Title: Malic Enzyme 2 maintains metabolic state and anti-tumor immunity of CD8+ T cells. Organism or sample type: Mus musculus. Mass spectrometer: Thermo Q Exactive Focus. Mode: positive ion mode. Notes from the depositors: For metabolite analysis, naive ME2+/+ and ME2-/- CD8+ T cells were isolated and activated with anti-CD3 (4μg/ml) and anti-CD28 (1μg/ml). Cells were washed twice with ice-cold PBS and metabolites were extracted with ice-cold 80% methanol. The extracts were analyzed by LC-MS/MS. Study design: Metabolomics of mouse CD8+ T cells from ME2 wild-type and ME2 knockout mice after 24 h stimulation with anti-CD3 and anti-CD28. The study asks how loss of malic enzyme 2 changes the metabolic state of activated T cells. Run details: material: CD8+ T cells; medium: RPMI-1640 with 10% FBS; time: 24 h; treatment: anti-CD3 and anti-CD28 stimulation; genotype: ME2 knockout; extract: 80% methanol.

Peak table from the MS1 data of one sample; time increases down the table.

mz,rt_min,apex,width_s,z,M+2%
988.313,15.59,6.5e5,7,-,-
993.105,15.59,4.2e5,12,-,-
992.709,15.59,2.7e5,6,-,-
992.308,15.59,2.4e5,8,-,-
141.113,15.59,2.1e5,121,-,-
396.848,15.59,1.3e5,17,-,-
523.998,15.61,1.2e6,22,-,-
987.912,15.61,5.7e5,7,1,-
545.980,15.61,4.3e5,18,-,-
97.076,15.61,3.1e5,248,-,-
992.910,15.61,2.4e5,7,-,-
339.345,15.61,1.1e5,40,-,-
823.930,15.61,1.1e5,8,-,-
988.715,15.62,3.5e5,8,-,-
992.509,15.62,2.7e5,8,-,-
202.886,15.62,1.4e5,59,-,-
98.096,15.62,1.3e5,84,-,-
382.866,15.62,1.3e5,79,-,-
184.181,15.64,1.3e5,47,-,-
111.092,15.65,2.1e5,87,-,-
228.196,15.67,1.3e5,61,-,-
329.316,15.67,1.1e5,71,-,-
374.858,15.68,2.1e5,39,-,-
282.871,15.68,1.3e5,36,-,-
311.882,15.70,1.3e5,36,-,-
326.852,15.73,1.4e5,68,-,-
338.342,15.74,3.9e5,41,-,-
282.279,15.76,1.9e5,63,-,-
268.893,15.81,3.5e5,85,-,-
298.097,15.85,1.7e5,25,-,-
146.980,15.85,1.6e5,104,-,-
308.886,15.87,2.1e5,57,-,-
320.079,15.88,2.5e5,17,-,-
122.071,15.90,3.3e5,17,-,-
265.112,15.91,1.9e6,16,1,5
144.048,15.91,1.2e5,17,-,-
250.093,15.93,4.4e5,27,-,-
162.929,15.93,3.0e5,126,-,-
71.073,16.00,1.4e5,26,-,-
149.128,16.02,9.5e5,28,1,-
249.907,16.04,1.2e5,75,-,-
186.058,16.05,1.7e5,178,-,-
601.335,16.13,1.2e5,20,-,-
308.091,16.17,1.5e5,88,-,-
202.921,16.20,3.8e5,89,-,-
96.957,16.23,2.4e5,200,-,-
154.005,16.25,2.1e5,159,-,-
238.898,16.25,2.0e5,81,-,-
993.354,16.26,2.2e5,15,-,-
260.880,16.26,1.8e5,79,-,-
242.642,16.28,1.4e6,7,2,-
484.276,16.28,5.3e5,9,1,-
779.210,16.28,2.0e5,14,-,-
242.907,16.28,1.7e5,78,-,-
217.950,16.28,1.4e5,84,-,-
842.376,16.28,1.2e5,7,-,-
989.357,16.29,5.5e5,10,-,-
906.911,16.29,5.3e5,10,-,-
995.444,16.29,2.0e5,6,-,-
220.925,16.29,1.9e5,95,-,-
997.623,16.29,1.6e5,7,-,-
989.903,16.29,1.3e5,9,-,-
912.739,16.29,1.2e5,13,-,-
842.298,16.29,1.1e5,8,-,-
906.995,16.31,6.5e5,11,-,-
837.380,16.31,4.1e5,10,-,-
989.539,16.31,3.6e5,12,-,-
907.329,16.31,3.3e5,12,-,-
839.071,16.31,3.1e5,10,-,-
991.629,16.31,2.6e5,9,-,-
995.170,16.31,2.0e5,10,-,-
912.657,16.31,1.8e5,10,-,-
993.445,16.31,1.8e5,24,-,-
777.424,16.31,1.7e5,9,-,-
914.320,16.31,1.6e5,5,-,-
997.168,16.31,1.5e5,6,-,-
995.626,16.31,1.5e5,10,-,-
324.928,16.31,1.5e5,64,-,-
777.497,16.31,1.3e5,5,-,-
780.850,16.31,1.2e5,10,-,-
993.716,16.31,1.2e5,13,-,-
84.081,16.33,1.6e6,77,-,-
837.457,16.33,4.9e5,11,-,-
908.826,16.33,3.4e5,13,-,-
991.447,16.33,2.8e5,6,-,-
908.742,16.33,2.6e5,11,2,-
159.016,16.33,2.6e5,331,-,-
991.720,16.33,2.3e5,14,-,-
910.574,16.33,2.1e5,10,3,-
777.568,16.33,2.0e5,13,-,-
908.659,16.33,1.9e5,8,2,-
907.577,16.33,1.9e5,5,-,-
991.174,16.33,1.9e5,12,-,-
995.351,16.33,1.8e5,8,-,-
999.439,16.33,1.8e5,9,-,-
838.840,16.33,1.7e5,10,-,-
836.453,16.33,1.6e5,9,-,-
236.945,16.33,1.6e5,85,-,-
837.073,16.33,1.4e5,16,-,-
989.449,16.34,4.6e5,8,-,-
777.639,16.34,4.1e5,4,-,-
989.266,16.34,4.0e5,10,-,-
837.226,16.34,3.8e5,13,-,-
906.828,16.34,3.6e5,8,3,-
991.356,16.34,2.9e5,10,-,-
839.226,16.34,2.8e5,9,-,-
777.711,16.34,2.7e5,10,-,-
837.149,16.34,2.6e5,9,-,-
989.176,16.34,2.5e5,14,-,-
177.958,16.34,2.5e5,100,-,-
778.995,16.34,2.3e5,6,-,-
834.918,16.34,1.8e5,16,-,-
840.917,16.34,1.8e5,15,-,-
838.762,16.34,1.8e5,6,-,-
777.783,16.34,1.7e5,14,-,-
198.905,16.34,1.7e5,88,-,-
986.630,16.34,1.7e5,8,-,-
912.573,16.34,1.6e5,14,3,-
218.934,16.34,1.6e5,104,-,-
912.824,16.34,1.4e5,11,-,-
779.138,16.34,1.4e5,14,-,-
836.764,16.34,1.3e5,10,-,-
915.902,16.34,1.3e5,10,-,-
995.716,16.34,1.1e5,13,-,-
837.535,16.36,4.1e5,12,-,-
989.630,16.36,3.7e5,7,-,-
908.910,16.36,3.4e5,16,-,-
993.536,16.36,3.2e5,11,-,-
991.538,16.36,2.9e5,10,-,-
989.722,16.36,2.8e5,13,-,-
840.531,16.36,2.6e5,7,-,-
993.627,16.36,2.4e5,5,-,-
840.685,16.36,2.2e5,14,-,-
837.689,16.36,2.1e5,11,-,-
910.491,16.36,1.8e5,15,3,-
912.074,16.36,1.4e5,9,3,-
779.352,16.36,1.4e5,17,-,-
841.147,16.36,1.2e5,8,-,-
993.081,16.36,1.1e5,12,-,-
773.275,16.36,1.1e5,170,-,-
838.994,16.37,4.0e5,7,-,-
908.993,16.37,3.1e5,13,-,-
993.263,16.37,2.4e5,8,-,-
989.814,16.37,2.3e5,9,-,-
842.453,16.37,2.0e5,8,-,-
839.379,16.37,1.7e5,11,-,-
840.607,16.37,1.5e5,10,-,-
835.149,16.37,1.4e5,7,-,-
910.324,16.37,1.2e5,15,3,-
997.261,16.37,1.1e5,5,-,-
906.743,16.39,2.5e5,11,3,-
991.264,16.39,2.1e5,11,-,-
840.839,16.39,2.0e5,15,-,-
989.084,16.39,1.8e5,6,-,-
780.779,16.39,1.5e5,15,-,-
995.533,16.39,1.4e5,12,-,-
993.172,16.39,1.4e5,14,-,-
910.408,16.39,1.3e5,10,3,-
904.494,16.39,1.3e5,15,-,-
837.303,16.40,3.9e5,12,-,-
182.032,16.40,3.3e5,236,-,-
904.412,16.40,2.7e5,5,-,-
838.916,16.40,2.7e5,12,-,-
223.045,16.40,2.1e5,9,-,-
993.810,16.40,1.8e5,10,-,-
993.899,16.40,1.5e5,10,-,-
338.163,16.40,1.5e5,262,-,-
185.021,16.40,1.5e5,119,-,-
139.018,16.40,1.5e5,170,-,-
908.575,16.40,1.4e5,8,-,-
986.722,16.40,1.3e5,7,-,-
98.975,16.42,2.3e6,213,-,-
195.968,16.42,3.1e5,109,-,-
909.078,16.42,3.0e5,9,-,-
842.607,16.42,1.3e5,10,-,-
906.326,16.42,1.3e5,7,-,-
627.201,16.43,9.5e5,6,1,-
218.984,16.43,3.2e5,110,-,-
837.611,16.43,2.5e5,16,-,-
89.107,16.45,5.7e5,273,-,-
907.245,16.45,4.7e5,13,-,-
904.661,16.45,1.6e5,6,-,-
649.183,16.45,1.6e5,6,-,-
158.096,16.45,1.5e5,133,-,-
110.071,16.45,1.1e5,121,-,-
846.293,16.46,1.7e5,16,-,-
72.081,16.48,2.1e6,173,-,-
133.134,16.48,1.2e6,19,-,-
140.005,16.48,2.0e5,16,-,-
158.165,16.49,1.8e6,220,-,-
127.123,16.49,1.7e6,69,1,-
97.991,16.49,3.9e5,212,-,-
847.293,16.49,1.6e5,49,-,-
116.986,16.54,6.7e5,423,-,-
237.979,16.54,2.2e5,91,-,-
907.328,16.54,1.7e5,8,-,-
241.049,16.54,1.4e5,110,-,-
146.165,16.55,6.1e5,213,-,-
112.978,16.55,1.9e5,160,-,-
848.291,16.57,1.2e5,40,-,-
156.077,16.60,6.3e5,124,-,-
143.995,16.60,3.0e5,307,-,-
85.084,16.60,1.1e5,64,-,-
297.022,16.61,1.7e5,36,-,-
837.458,16.61,1.1e5,5,-,-
908.074,16.63,1.4e5,6,-,-
199.039,16.66,5.0e5,274,-,-
187.945,16.66,2.6e5,314,-,-
118.086,16.69,8.9e5,601,-,-
364.203,16.71,1.8e5,7,-,-
240.990,16.72,1.6e5,91,-,-
989.719,16.72,1.2e5,8,-,-
430.161,16.72,1.0e5,32,-,-
359.124,16.74,2.2e5,94,-,-
834.920,16.74,1.5e5,22,-,-
835.150,16.75,1.2e5,17,-,-
906.160,16.78,1.2e5,13,-,-
165.051,16.80,1.6e6,313,-,-
906.411,16.80,1.5e5,12,2,-
187.144,16.81,1.1e5,18,-,-
986.723,16.83,1.5e5,14,-,-
986.356,16.83,1.2e5,6,-,-
834.764,16.84,1.6e5,17,-,-
986.632,16.84,1.3e5,17,-,-
986.994,16.84,1.3e5,7,-,-
904.244,16.84,1.3e5,12,3,-
166.052,16.86,2.4e5,298,-,-
170.092,16.87,2.4e5,91,-,-
904.496,16.87,1.6e5,15,-,-
188.176,16.89,6.6e5,241,-,-
904.328,16.89,1.4e5,14,-,-
906.243,16.89,1.1e5,12,-,-
112.087,16.90,1.1e5,22,-,-
904.412,16.92,2.3e5,5,3,-
952.633,16.92,1.4e5,9,-,-
857.471,16.92,1.2e5,6,-,-
952.410,16.93,1.2e5,10,3,-
955.075,16.95,1.4e5,5,-,-
177.061,16.96,6.9e5,14,-,-
155.079,16.96,6.2e5,15,-,-
834.842,16.96,2.3e5,15,-,-
904.662,16.96,1.7e5,17,-,-
217.053,16.96,1.6e5,14,-,-
859.769,16.96,1.2e5,9,-,-
955.187,16.96,1.1e5,5,-,-
70.065,16.98,5.6e5,16,-,-
834.996,16.99,2.4e5,6,-,-
147.113,16.99,1.6e5,14,-,-
857.270,16.99,1.2e5,6,-,-
115.087,17.01,1.4e6,16,1,-
275.038,17.01,1.2e5,13,-,-
231.065,17.02,1.2e5,14,-,-
222.914,17.07,1.9e5,180,-,-
986.450,17.10,1.3e5,20,-,-
195.977,17.15,8.0e5,54,-,-
198.044,17.15,1.6e5,280,-,-
200.932,17.16,5.5e5,218,-,-
834.842,17.16,1.3e5,7,-,-
142.134,17.22,1.2e6,58,1,-
203.150,17.24,1.5e6,15,-,-
282.973,17.27,3.1e5,178,-,-
204.154,17.30,1.1e5,14,-,-
166.054,17.36,1.4e5,259,-,-
239.001,17.41,9.9e5,24,-,-
254.975,17.41,2.0e5,25,-,-
161.024,17.42,3.9e5,26,-,-
135.102,17.42,1.4e5,11,-,-
281.048,17.44,7.6e5,28,-,-
263.038,17.44,1.7e5,26,-,-
253.058,17.56,1.6e5,10,-,-
324.217,17.56,1.3e5,138,-,-
213.075,17.57,1.6e5,8,-,-
295.069,17.57,1.5e5,13,-,-
219.109,17.57,1.2e5,10,-,-
197.101,17.59,2.1e6,13,1,-
130.098,17.59,7.7e5,19,-,-
175.124,17.59,5.7e5,20,-,-
217.107,17.59,4.0e5,147,-,-
235.057,17.59,1.3e5,14,-,-
393.195,17.59,1.2e5,8,-,-
176.116,17.60,1.3e6,20,-,-
219.083,17.60,1.2e6,15,1,-
259.075,17.60,2.1e5,14,-,-
254.092,17.60,1.9e5,11,-,-
112.087,17.60,1.8e5,17,-,-
371.212,17.60,1.6e5,8,-,-
339.042,17.60,1.4e5,14,-,-
325.047,17.60,1.4e5,8,-,-
180.074,17.60,1.3e5,12,-,-
88.076,17.62,1.5e6,221,-,-
158.092,17.62,1.1e6,19,1,-
179.090,17.62,4.0e5,12,-,-
157.108,17.62,3.9e5,21,-,-
317.060,17.62,2.5e5,17,-,-
273.087,17.62,2.0e5,13,-,-
231.076,17.62,1.1e5,12,-,-
147.113,17.66,2.2e6,18,1,3
175.115,17.68,6.0e5,5,-,-
169.095,17.68,3.7e5,15,-,-
191.077,17.68,3.4e5,16,-,-
245.081,17.68,1.3e5,14,-,-
177.119,17.68,1.1e5,13,-,-
130.086,17.69,9.6e5,17,-,-
921.314,17.69,1.1e5,5,-,-
175.115,17.78,3.5e5,5,-,-
175.151,17.78,1.4e5,16,-,-
189.135,17.95,2.4e5,16,-,-
73.084,18.07,1.1e5,234,-,-
238.964,18.15,1.1e5,136,-,-
189.160,18.20,6.4e5,25,1,-
367.182,18.21,1.3e5,16,-,-
72.081,18.32,1.7e6,7,-,-
161.128,18.38,1.3e6,10,1,-
144.102,18.38,4.3e5,8,-,-
258.663,18.38,1.6e5,20,-,-
237.945,18.38,1.2e5,191,-,-
304.124,18.38,1.1e5,167,-,-
260.197,18.41,5.5e5,10,1,-
214.647,18.48,1.2e5,14,-,-
243.158,18.51,1.6e5,10,-,-
167.048,18.59,2.7e5,299,-,-
142.035,18.64,1.6e6,173,1,-
357.250,18.68,2.3e6,16,1,-
183.061,18.68,2.0e5,290,-,-
179.128,18.70,8.2e5,16,-,-
217.107,18.70,3.9e5,20,-,-
179.630,18.74,1.6e5,15,-,-
217.107,18.90,4.3e5,23,-,-
257.924,18.91,1.9e5,209,-,-
119.118,18.93,3.0e5,29,-,-
252.163,19.05,1.1e5,10,-,-
303.965,19.06,1.4e5,208,-,-
302.968,19.06,1.3e5,116,-,-
140.004,19.09,2.0e5,6,-,-
98.975,19.16,2.0e6,11,-,-
301.968,19.16,9.6e5,217,-,-
259.957,19.16,5.6e5,206,-,-
217.107,19.16,4.1e5,6,-,-
263.038,19.17,2.9e5,409,-,-
175.144,19.17,1.7e5,40,-,-
98.975,19.23,2.0e6,5,-,-
218.186,19.23,1.5e5,187,-,-
369.250,19.25,4.4e5,18,1,-
185.128,19.28,1.4e5,14,-,-
88.076,19.31,1.4e6,43,-,-
178.951,19.34,9.0e5,240,-,-
98.975,19.38,2.1e6,7,-,-
142.035,19.38,1.8e6,41,1,-
201.026,19.40,2.3e5,248,-,-
162.005,19.40,1.5e5,278,-,-
126.022,19.40,1.1e5,154,-,-
195.977,19.41,9.9e5,185,-,-
124.024,19.41,5.8e5,318,-,-
278.952,19.41,2.2e5,162,-,-
144.032,19.49,2.8e5,322,-,-
297.022,19.49,2.6e5,267,-,-
321.913,19.58,1.7e5,105,-,-
217.107,19.60,4.3e5,7,-,-
275.935,19.67,1.7e5,221,-,-
134.997,19.70,1.4e5,197,-,-
140.004,19.86,2.1e5,4,-,-
149.023,19.89,2.4e6,230,-,-
98.975,19.89,2.0e6,9,-,-
297.991,19.89,1.3e5,282,-,-
258.917,19.89,1.1e5,80,-,-
217.107,19.92,4.4e5,21,-,-
142.035,19.96,1.7e6,44,-,-
149.023,20.05,2.3e6,11,-,-
98.975,20.05,2.0e6,10,1,-
186.043,20.05,1.7e5,188,-,-
217.107,20.08,4.4e5,9,-,-
218.034,20.15,6.7e5,363,-,-
142.035,20.16,1.7e6,21,-,-
185.046,20.22,1.4e5,215,-,-
198.971,20.22,1.3e5,273,-,-
217.107,20.27,5.0e5,14,-,-
98.975,20.40,2.0e6,12,-,-
176.023,20.40,5.3e5,370,-,-
217.107,20.40,4.7e5,5,-,-
184.045,20.42,1.0e6,241,-,-
202.056,20.42,4.6e5,213,1,-
274.975,20.42,1.2e5,168,-,-
98.071,20.47,3.2e5,7,-,-
217.107,20.53,4.8e5,10,-,-
142.035,20.54,1.5e6,80,-,-
98.975,20.60,1.9e6,33,-,-
160.045,20.66,3.1e5,314,-,-
114.091,20.83,1.4e6,238,-,-
158.996,20.86,9.0e5,350,1,-
217.107,20.88,4.9e5,18,-,-
88.076,20.89,1.4e6,72,-,-
343.145,20.94,1.9e6,26,2,-
179.040,20.94,1.6e5,137,-,-
685.282,21.01,4.4e5,28,1,-
98.975,21.06,1.7e6,9,-,-
217.107,21.06,4.6e5,17,-,-
161.029,21.07,2.6e5,136,-,-
196.918,21.12,2.6e5,318,-,-
119.086,21.17,1.6e6,58,-,-
237.028,21.18,2.2e5,278,-,-
